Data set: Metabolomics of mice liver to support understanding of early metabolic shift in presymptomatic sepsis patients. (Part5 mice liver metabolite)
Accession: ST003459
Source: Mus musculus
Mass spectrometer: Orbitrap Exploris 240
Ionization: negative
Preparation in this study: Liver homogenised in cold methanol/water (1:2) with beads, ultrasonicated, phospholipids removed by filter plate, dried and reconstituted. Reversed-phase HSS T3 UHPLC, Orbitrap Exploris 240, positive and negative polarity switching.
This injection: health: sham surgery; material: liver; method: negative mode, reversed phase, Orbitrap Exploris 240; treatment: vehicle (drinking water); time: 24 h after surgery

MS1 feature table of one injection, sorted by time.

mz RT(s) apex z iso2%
527.807 652 9.3e4 - -
561.865 652 5.2e4 - -
597.790 652 4.5e4 - -
236.879 652 4.0e4 - -
451.808 652 3.9e4 - -
327.906 652 3.7e4 - -
187.889 653 4.6e4 - -
293.179 653 4.0e4 - -
372.901 653 3.9e4 - -
778.710 653 3.6e4 - -
204.974 653 3.2e4 - -
250.884 654 4.9e4 - -
101.981 654 4.4e4 - -
182.902 654 3.7e4 - -
468.816 654 3.7e4 - -
274.960 654 4.7e4 - -
657.716 654 3.3e4 - -
452.923 655 4.6e4 - -
601.363 655 4.0e4 - -
292.883 655 3.4e4 - -
678.797 655 3.4e4 - -
556.720 655 3.3e4 - -
171.947 655 3.2e4 - -
358.841 656 4.8e4 - -
426.829 656 3.5e4 - -
223.901 656 1.3e5 - -
271.874 656 3.9e4 - -
100.953 656 3.4e4 - -
728.811 656 3.3e4 - -
83.931 656 3.3e4 - -
219.951 657 1.2e5 - -
390.873 657 4.7e4 - -
276.896 657 3.6e4 - -
162.934 658 4.5e4 - -
350.858 658 4.0e4 - -
414.851 658 3.6e4 - -
209.919 658 4.3e4 - -
507.876 658 3.3e4 - -
450.843 658 3.3e4 - -
223.902 659 1.2e5 - -
89.941 659 3.3e4 - -
679.705 659 3.3e4 - -
214.926 659 3.2e4 - -
306.859 660 3.7e4 - -
617.768 660 3.3e4 - -
191.946 660 3.2e4 - -
591.762 660 3.6e4 - -
176.949 661 3.4e4 - -
644.849 662 3.7e4 - -
342.825 662 3.3e4 - -
477.778 662 3.3e4 - -
672.780 662 4.2e4 - -
463.891 662 3.7e4 - -
158.939 662 3.5e4 - -
690.750 662 3.3e4 - -
606.788 662 3.3e4 - -
320.833 662 3.2e4 - -
394.817 663 3.3e4 - -
365.884 664 3.4e4 - -
297.925 665 3.8e4 - -
223.901 666 1.3e5 - -
219.951 666 1.1e5 - -
241.914 666 5.3e4 - -
147.947 666 5.2e4 - -
251.915 666 4.7e4 - -
418.846 666 3.5e4 - -
728.811 666 3.3e4 - -
271.874 666 4.3e4 - -
678.797 666 4.0e4 - -
155.897 667 4.5e4 - -
462.878 668 8.0e4 - -
748.723 668 4.1e4 - -
544.818 668 3.9e4 - -
260.917 668 4.4e4 - -
147.935 668 4.3e4 - -
306.908 668 3.4e4 - -
579.812 669 3.6e4 - -
212.921 669 4.8e4 - -
251.938 669 4.3e4 - -
184.890 669 4.2e4 - -
309.857 669 3.8e4 - -
136.906 669 3.8e4 - -
597.790 669 3.7e4 - -
616.767 669 3.4e4 - -
221.842 669 3.3e4 - -
130.984 670 3.9e4 - -
535.807 670 3.6e4 - -
318.798 671 4.1e4 - -
308.864 671 3.5e4 - -
507.875 671 3.4e4 - -
262.858 671 3.7e4 - -
511.829 672 7.7e4 - -
208.977 672 3.6e4 - -
238.858 672 3.5e4 - -
178.961 672 3.5e4 - -
348.839 672 3.4e4 - -
182.902 672 3.3e4 - -
266.896 673 4.6e4 - -
561.865 673 3.6e4 - -
219.951 674 1.2e5 - -
